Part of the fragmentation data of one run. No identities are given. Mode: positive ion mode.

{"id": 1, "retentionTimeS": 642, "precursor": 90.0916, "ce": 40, "peakList": [[90.0916, 67], [72.0809, 100]]}

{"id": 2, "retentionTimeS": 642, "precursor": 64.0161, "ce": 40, "peakList": [[62.4591, 63], [61.9709, 65], [61.9195, 72], [61.0514, 80], [59.3513, 67], [56.7655, 60], [54.4885, 59], [52.7861, 60], [51.7469, 100], [51.6691, 59]]}

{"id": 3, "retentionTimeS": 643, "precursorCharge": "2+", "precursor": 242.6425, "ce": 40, "peakList": [[351.2400, 19], [306.2181, 28], [242.6425, 100], [240.1712, 38], [185.1290, 28], [153.6130, 20], [134.0452, 19], [88.0396, 41], [84.0810, 52], [58.0655, 23]]}

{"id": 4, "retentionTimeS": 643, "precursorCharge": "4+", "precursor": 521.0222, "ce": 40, "peakList": [[622.6696, 100], [622.3359, 88], [616.6613, 66], [616.3274, 52], [568.3346, 41], [304.2295, 43], [227.7244, 54], [217.0824, 66], [189.0873, 94], [154.0501, 42]]}

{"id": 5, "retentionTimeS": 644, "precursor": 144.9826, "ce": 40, "peakList": [[121.9665, 100], [84.1073, 49], [59.9317, 48], [58.2341, 42]]}

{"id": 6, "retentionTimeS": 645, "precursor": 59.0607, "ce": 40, "peakList": [[59.0607, 100]]}

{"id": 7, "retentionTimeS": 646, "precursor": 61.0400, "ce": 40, "peakList": [[61.0400, 100]]}

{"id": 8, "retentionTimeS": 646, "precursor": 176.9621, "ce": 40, "peakList": [[176.9608, 8], [158.9612, 100], [149.0238, 31], [121.0285, 3], [98.9845, 29], [97.0053, 3]]}

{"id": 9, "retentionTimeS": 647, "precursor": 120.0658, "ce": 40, "peakList": [[74.0603, 100]]}

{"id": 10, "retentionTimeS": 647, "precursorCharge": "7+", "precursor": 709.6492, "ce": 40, "peakList": [[2279.3489, 53], [810.9091, 56], [810.7473, 100], [810.4138, 47], [707.2285, 59], [661.3439, 59], [661.1512, 46], [656.1486, 55], [655.9495, 56], [655.7556, 49]]}

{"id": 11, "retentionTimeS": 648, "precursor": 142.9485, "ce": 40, "peakList": [[64.1530, 100]]}

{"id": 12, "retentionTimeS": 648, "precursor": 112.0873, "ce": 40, "peakList": [[112.0876, 39], [95.0606, 100], [89.0024, 36], [70.0653, 49], [59.9527, 31]]}

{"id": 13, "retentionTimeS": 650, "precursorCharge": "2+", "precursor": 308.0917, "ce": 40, "peakList": [[308.0918, 36], [233.0591, 22], [179.0488, 76], [162.0228, 41], [144.0120, 13], [130.0502, 37], [116.0166, 31], [84.0447, 57], [76.0218, 100], [58.9956, 12]]}

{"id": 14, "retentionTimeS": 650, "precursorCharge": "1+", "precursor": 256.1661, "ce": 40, "peakList": [[250.9384, 14], [239.1411, 100], [237.9312, 25], [193.1341, 55], [120.8853, 11], [89.0599, 49]]}

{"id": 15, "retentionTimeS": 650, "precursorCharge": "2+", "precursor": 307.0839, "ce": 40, "peakList": [[355.0733, 15], [231.0450, 25], [179.0489, 14], [177.0332, 15], [162.0226, 11], [131.0450, 11], [130.0503, 93], [84.0447, 100], [76.0395, 18], [76.0217, 10]]}

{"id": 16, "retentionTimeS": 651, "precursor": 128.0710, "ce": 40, "peakList": [[128.0712, 100], [82.0655, 99]]}

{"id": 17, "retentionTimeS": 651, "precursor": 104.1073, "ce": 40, "peakList": [[104.1071, 46], [86.0603, 100], [65.5677, 26], [54.7904, 34]]}

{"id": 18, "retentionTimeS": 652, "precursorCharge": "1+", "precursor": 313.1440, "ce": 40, "peakList": [[193.1342, 10], [165.1396, 3], [149.0238, 37], [105.0451, 3], [91.0545, 100]]}

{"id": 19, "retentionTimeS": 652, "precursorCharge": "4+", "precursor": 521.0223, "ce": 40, "peakList": [[622.6707, 100], [622.3323, 55], [616.6650, 95], [616.3293, 90], [579.3200, 57], [568.3340, 51], [459.2834, 43], [417.2591, 42], [217.0808, 86], [189.0871, 93]]}

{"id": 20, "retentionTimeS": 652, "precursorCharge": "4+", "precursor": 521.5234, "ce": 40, "peakList": [[622.6673, 67], [622.3349, 48], [616.9994, 58], [616.6655, 75], [568.3310, 51], [533.3182, 60], [532.8160, 61], [417.2573, 51], [217.0822, 67], [189.0867, 100]]}

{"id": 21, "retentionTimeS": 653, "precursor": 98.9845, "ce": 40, "peakList": [[98.9845, 100], [82.0292, 2]]}

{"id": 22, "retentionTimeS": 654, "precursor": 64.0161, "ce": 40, "peakList": [[62.2560, 91], [59.9847, 83], [59.7538, 95], [59.2003, 79], [57.4810, 100], [54.2809, 91], [53.3702, 88], [51.7369, 79], [50.9519, 80], [50.2344, 83]]}

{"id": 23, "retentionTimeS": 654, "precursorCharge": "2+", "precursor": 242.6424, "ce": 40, "peakList": [[369.2519, 26], [306.2184, 30], [242.6424, 100], [240.1709, 42], [219.9753, 23], [185.1283, 28], [172.1163, 38], [134.0445, 24], [88.0397, 58], [84.0809, 54]]}

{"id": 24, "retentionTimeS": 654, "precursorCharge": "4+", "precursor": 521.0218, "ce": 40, "peakList": [[622.6716, 97], [622.3323, 75], [616.9936, 61], [616.6680, 92], [616.3322, 60], [579.3211, 60], [532.8162, 69], [417.2589, 54], [217.0823, 88], [189.0876, 100]]}

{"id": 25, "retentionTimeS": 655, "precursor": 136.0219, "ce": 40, "peakList": [[136.0220, 100], [109.0109, 6]]}

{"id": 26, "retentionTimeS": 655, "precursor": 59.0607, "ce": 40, "peakList": [[59.0607, 100]]}

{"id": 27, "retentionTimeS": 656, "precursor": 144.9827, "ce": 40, "peakList": [[136.9408, 36], [121.9663, 100], [107.3854, 30], [71.0798, 31], [58.1022, 39]]}

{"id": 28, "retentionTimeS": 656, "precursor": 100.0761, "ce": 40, "peakList": [[100.0760, 100], [72.0446, 11]]}

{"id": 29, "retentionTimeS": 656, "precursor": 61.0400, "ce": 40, "peakList": [[61.0400, 100], [55.9426, 1]]}

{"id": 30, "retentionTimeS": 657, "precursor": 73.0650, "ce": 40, "peakList": [[73.0843, 100], [73.0768, 22], [73.0649, 54]]}

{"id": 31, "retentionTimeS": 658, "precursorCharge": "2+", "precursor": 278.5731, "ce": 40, "peakList": [[298.0536, 9], [270.0601, 5], [247.0571, 5], [236.9381, 6], [231.0441, 5], [177.0337, 6], [149.0237, 100], [130.0504, 25], [84.0446, 42], [57.0703, 10]]}

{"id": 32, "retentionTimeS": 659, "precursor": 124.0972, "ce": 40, "peakList": [[83.0605, 100], [54.9501, 23]]}

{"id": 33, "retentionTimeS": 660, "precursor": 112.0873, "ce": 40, "peakList": [[112.0877, 34], [95.0608, 100], [82.8695, 31]]}

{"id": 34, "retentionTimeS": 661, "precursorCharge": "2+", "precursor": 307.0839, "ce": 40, "peakList": [[355.0746, 20], [275.5686, 10], [243.0434, 10], [231.0443, 24], [179.0497, 10], [177.0338, 16], [130.0503, 74], [84.0447, 100], [76.0396, 16], [76.0217, 12]]}

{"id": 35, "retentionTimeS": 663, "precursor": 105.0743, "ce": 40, "peakList": [[103.0541, 27], [102.1014, 26], [95.0493, 100], [84.0283, 27], [75.0832, 28]]}

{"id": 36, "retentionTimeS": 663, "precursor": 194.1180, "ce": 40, "peakList": [[194.1181, 2], [176.9717, 100], [158.9611, 55], [123.0113, 5], [98.9845, 16], [72.0810, 11]]}

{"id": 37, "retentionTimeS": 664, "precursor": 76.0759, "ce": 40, "peakList": [[76.0760, 14], [67.4183, 4], [58.0655, 100]]}

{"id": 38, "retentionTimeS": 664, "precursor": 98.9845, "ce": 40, "peakList": [[98.9845, 100], [93.1295, 1], [82.0288, 3], [80.9742, 2], [77.9327, 1], [71.0495, 1]]}

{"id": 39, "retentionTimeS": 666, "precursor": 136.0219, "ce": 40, "peakList": [[136.0220, 100], [109.0109, 5]]}

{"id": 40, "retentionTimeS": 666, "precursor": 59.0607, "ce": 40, "peakList": [[59.0607, 100]]}

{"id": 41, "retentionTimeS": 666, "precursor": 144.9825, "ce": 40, "peakList": [[124.4216, 23], [121.9669, 100], [96.0377, 22], [62.9295, 39], [52.5189, 24]]}

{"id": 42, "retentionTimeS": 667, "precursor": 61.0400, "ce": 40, "peakList": [[61.0400, 100]]}

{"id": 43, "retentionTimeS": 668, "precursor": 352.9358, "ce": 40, "peakList": [[176.9717, 100], [158.9611, 52], [98.9845, 16]]}

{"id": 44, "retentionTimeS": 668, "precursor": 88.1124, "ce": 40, "peakList": [[88.1124, 14], [70.0654, 100]]}

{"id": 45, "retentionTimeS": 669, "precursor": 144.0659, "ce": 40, "peakList": [[144.0662, 100], [133.0523, 75]]}

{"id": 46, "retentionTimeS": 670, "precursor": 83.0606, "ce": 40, "peakList": [[83.0606, 100], [55.0546, 14]]}

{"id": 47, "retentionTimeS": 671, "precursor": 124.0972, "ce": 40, "peakList": [[119.0356, 21], [83.0605, 100], [82.9283, 28], [64.0365, 21]]}

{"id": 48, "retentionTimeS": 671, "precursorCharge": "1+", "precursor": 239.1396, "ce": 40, "peakList": [[234.9624, 100], [216.9518, 35], [198.9392, 11], [194.1376, 8], [180.9301, 2]]}

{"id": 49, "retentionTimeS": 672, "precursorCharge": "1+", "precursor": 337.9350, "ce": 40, "peakList": [[332.9308, 4], [314.9195, 33], [304.2302, 5], [252.9724, 10], [234.9625, 100], [216.9517, 38], [198.9415, 7], [83.0855, 4], [69.0700, 5], [57.0703, 4]]}

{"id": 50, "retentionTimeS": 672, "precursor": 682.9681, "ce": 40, "peakList": [[654.9666, 33], [214.9367, 32], [177.7840, 31], [129.1027, 39], [120.0810, 41], [110.0715, 71], [86.0966, 70], [84.0812, 100], [72.0809, 65], [70.0653, 89]]}

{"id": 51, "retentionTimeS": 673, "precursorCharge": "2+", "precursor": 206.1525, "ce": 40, "peakList": [[241.1542, 10], [206.1524, 100], [184.1571, 6], [150.0272, 10], [138.0912, 2], [118.8649, 2], [118.4926, 2], [84.0811, 16], [70.0653, 11], [58.0655, 9]]}

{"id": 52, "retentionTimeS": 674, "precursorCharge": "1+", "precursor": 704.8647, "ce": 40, "peakList": [[352.9358, 43], [304.2383, 2], [176.9717, 100], [158.9611, 31], [98.9842, 13]]}

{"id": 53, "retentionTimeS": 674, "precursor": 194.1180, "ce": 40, "peakList": [[176.9717, 100], [158.9612, 54], [123.0112, 4], [98.9845, 15], [72.0810, 8]]}

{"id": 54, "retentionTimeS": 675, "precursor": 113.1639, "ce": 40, "peakList": [[96.0811, 100], [79.0545, 37], [70.0654, 73], [61.0612, 23]]}

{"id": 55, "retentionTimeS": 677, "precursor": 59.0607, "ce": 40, "peakList": [[59.0607, 100]]}

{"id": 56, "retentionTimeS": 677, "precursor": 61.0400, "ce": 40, "peakList": [[61.0400, 100], [53.4765, 1], [52.7260, 1]]}

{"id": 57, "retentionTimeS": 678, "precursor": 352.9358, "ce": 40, "peakList": [[176.9718, 100], [158.9612, 46], [98.9845, 16]]}

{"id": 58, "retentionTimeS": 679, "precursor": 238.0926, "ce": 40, "peakList": [[221.1299, 27], [210.1420, 27], [193.1339, 100], [179.0707, 34], [80.9604, 23]]}

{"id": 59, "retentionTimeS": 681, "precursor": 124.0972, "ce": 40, "peakList": [[97.0761, 19], [83.0605, 100], [56.0499, 13]]}

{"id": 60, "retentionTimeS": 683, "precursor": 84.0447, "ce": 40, "peakList": [[84.0447, 100], [56.0499, 20]]}

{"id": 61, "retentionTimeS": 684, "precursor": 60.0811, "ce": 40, "peakList": [[60.0811, 100], [60.0555, 7], [60.0448, 12], [58.9918, 1]]}

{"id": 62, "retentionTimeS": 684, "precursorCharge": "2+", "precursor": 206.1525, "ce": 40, "peakList": [[241.1556, 5], [230.2657, 3], [206.1525, 100], [184.1577, 3], [150.0271, 6], [149.0234, 4], [84.0809, 11], [70.0654, 4], [60.0810, 3], [58.0655, 6]]}

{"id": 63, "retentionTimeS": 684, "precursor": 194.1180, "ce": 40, "peakList": [[194.1179, 2], [176.9717, 100], [158.9611, 55], [123.0112, 4], [98.9845, 15], [72.0810, 10]]}

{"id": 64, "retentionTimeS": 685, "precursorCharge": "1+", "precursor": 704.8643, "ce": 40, "peakList": [[561.7134, 2], [352.9363, 47], [304.2180, 3], [231.9651, 2], [230.1439, 2], [176.9717, 100], [158.9614, 30], [98.9847, 12], [72.0808, 3]]}

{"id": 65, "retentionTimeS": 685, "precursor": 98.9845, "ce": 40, "peakList": [[98.9845, 100], [81.0452, 2]]}

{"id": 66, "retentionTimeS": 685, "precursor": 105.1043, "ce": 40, "peakList": [[61.0845, 100], [61.0784, 13], [60.0811, 67], [59.0689, 14]]}

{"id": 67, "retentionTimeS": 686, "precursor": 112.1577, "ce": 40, "peakList": [[95.0606, 100], [51.9920, 37]]}

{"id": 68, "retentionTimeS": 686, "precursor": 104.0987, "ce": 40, "peakList": [[60.0811, 100], [59.0735, 4], [58.0654, 10]]}

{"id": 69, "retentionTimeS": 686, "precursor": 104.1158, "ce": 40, "peakList": [[60.0811, 100], [58.0655, 11]]}

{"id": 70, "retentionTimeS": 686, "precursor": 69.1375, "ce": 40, "peakList": [[69.1375, 100], [58.0431, 1], [51.0954, 6]]}

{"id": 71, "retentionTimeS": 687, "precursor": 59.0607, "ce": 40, "peakList": [[59.0607, 100], [58.0655, 18]]}

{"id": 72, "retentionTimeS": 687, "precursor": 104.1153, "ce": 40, "peakList": [[60.0812, 100], [59.0735, 3], [58.0656, 8]]}

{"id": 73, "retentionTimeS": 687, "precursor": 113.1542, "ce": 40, "peakList": [[69.1375, 100], [66.1157, 5]]}

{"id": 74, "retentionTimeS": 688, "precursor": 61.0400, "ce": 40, "peakList": [[61.0400, 100], [57.0151, 1], [54.7697, 1], [53.4755, 1]]}

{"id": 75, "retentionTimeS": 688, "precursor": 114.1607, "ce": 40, "peakList": [[97.0650, 47], [96.0812, 71], [79.0542, 100], [78.0603, 28], [72.0809, 41], [69.0701, 70]]}

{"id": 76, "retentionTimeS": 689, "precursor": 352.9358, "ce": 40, "peakList": [[176.9717, 100], [158.9611, 53], [98.9845, 16]]}

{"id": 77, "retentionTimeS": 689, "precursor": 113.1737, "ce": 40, "peakList": [[69.1375, 100], [66.1157, 11]]}

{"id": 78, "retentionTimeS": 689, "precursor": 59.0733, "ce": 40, "peakList": [[59.0607, 100], [58.0655, 28]]}

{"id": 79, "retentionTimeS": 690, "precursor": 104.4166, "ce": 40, "peakList": [[60.0811, 100], [58.0656, 8]]}

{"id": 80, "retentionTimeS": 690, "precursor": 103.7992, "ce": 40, "peakList": [[60.0812, 100], [59.0732, 3], [58.0656, 9]]}

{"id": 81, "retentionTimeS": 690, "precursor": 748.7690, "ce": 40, "peakList": [[572.8479, 21], [444.4126, 10], [417.4784, 13], [414.8906, 12], [396.8878, 100], [220.9343, 21], [202.9273, 15], [198.9544, 17], [99.9287, 10], [86.0397, 10]]}

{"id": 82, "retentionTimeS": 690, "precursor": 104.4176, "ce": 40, "peakList": [[60.0812, 100], [58.0656, 10]]}

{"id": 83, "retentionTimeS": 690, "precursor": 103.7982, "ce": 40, "peakList": [[60.0811, 100], [58.0654, 5]]}

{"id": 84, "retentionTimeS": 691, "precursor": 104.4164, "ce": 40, "peakList": [[60.0811, 100], [59.0734, 3], [58.0654, 8]]}

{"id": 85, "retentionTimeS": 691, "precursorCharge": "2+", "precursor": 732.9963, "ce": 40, "peakList": [[1464.3365, 64], [1280.6031, 81], [942.6086, 77], [845.4013, 100], [830.0200, 81], [516.0291, 67], [441.4718, 76], [304.2195, 98], [303.4146, 68], [255.0683, 67]]}

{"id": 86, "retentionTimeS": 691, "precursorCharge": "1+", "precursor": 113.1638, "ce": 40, "peakList": [[113.1638, 100], [69.1375, 23], [66.1158, 1]]}

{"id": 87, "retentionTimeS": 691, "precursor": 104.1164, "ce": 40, "peakList": [[60.0812, 100], [59.0733, 6], [58.0655, 9]]}

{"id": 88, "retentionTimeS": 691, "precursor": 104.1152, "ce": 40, "peakList": [[76.8714, 3], [67.9725, 3], [60.0811, 100], [58.0655, 7]]}

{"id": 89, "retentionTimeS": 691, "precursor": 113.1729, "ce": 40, "peakList": [[69.1376, 100], [66.1156, 5]]}

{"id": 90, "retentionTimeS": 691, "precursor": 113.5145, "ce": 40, "peakList": [[81.0705, 4], [69.1375, 100]]}

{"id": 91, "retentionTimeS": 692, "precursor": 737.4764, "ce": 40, "peakList": [[458.0068, 100], [127.9035, 88], [118.0610, 95], [101.0712, 82], [84.0450, 87], [70.0656, 98]]}

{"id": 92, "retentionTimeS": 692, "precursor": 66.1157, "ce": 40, "peakList": [[66.1156, 100], [62.0873, 2]]}

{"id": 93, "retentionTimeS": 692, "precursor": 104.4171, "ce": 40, "peakList": [[70.9392, 3], [60.0811, 100], [58.0656, 10]]}

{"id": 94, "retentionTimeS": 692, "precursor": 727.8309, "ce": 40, "peakList": [[639.9341, 26], [552.8444, 40], [393.9172, 41], [375.9078, 69], [357.8969, 37], [351.6915, 24], [304.2158, 100], [176.9721, 28], [88.0770, 24], [75.0337, 24]]}

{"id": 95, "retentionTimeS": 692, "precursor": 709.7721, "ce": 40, "peakList": [[464.8261, 100], [460.8192, 96], [371.3759, 100], [68.9242, 94], [59.0757, 79]]}

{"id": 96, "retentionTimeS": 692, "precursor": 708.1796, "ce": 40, "peakList": [[520.7097, 28], [304.2173, 100], [247.5405, 26], [154.4229, 25], [128.7057, 26], [103.7963, 26], [79.7149, 26], [72.5363, 25], [72.0812, 25]]}

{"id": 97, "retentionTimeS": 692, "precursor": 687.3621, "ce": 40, "peakList": [[549.4121, 55], [472.5628, 62], [304.2097, 84], [276.2086, 55], [238.2314, 56], [236.2063, 48], [228.2029, 100], [145.1155, 51], [135.1297, 52], [86.0964, 51]]}

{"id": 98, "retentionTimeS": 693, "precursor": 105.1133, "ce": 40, "peakList": [[105.1107, 100], [61.0845, 12], [61.0783, 2], [60.0811, 10], [59.0688, 1]]}

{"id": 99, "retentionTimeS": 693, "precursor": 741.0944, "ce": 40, "peakList": [[129.1025, 76], [120.0811, 59], [86.0968, 54], [84.0811, 100], [84.0448, 31], [71.9820, 36], [70.0654, 39]]}

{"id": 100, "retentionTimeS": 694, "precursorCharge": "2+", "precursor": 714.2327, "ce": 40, "peakList": [[976.2380, 34], [673.6976, 27], [304.2404, 37], [304.2007, 54], [190.8255, 28], [177.2462, 33], [129.1027, 71], [120.0812, 60], [110.0717, 100], [101.0715, 31]]}

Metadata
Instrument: Thermo Q Exactive HF-X Orbitrap
Run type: pooled QC
Method: positive ion data-dependent MS/MS
This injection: material: Blood (serum); chromatography: HILIC; SeQuant ZIC- pHILIC (150 x 2.1mm,5um)
Dataset: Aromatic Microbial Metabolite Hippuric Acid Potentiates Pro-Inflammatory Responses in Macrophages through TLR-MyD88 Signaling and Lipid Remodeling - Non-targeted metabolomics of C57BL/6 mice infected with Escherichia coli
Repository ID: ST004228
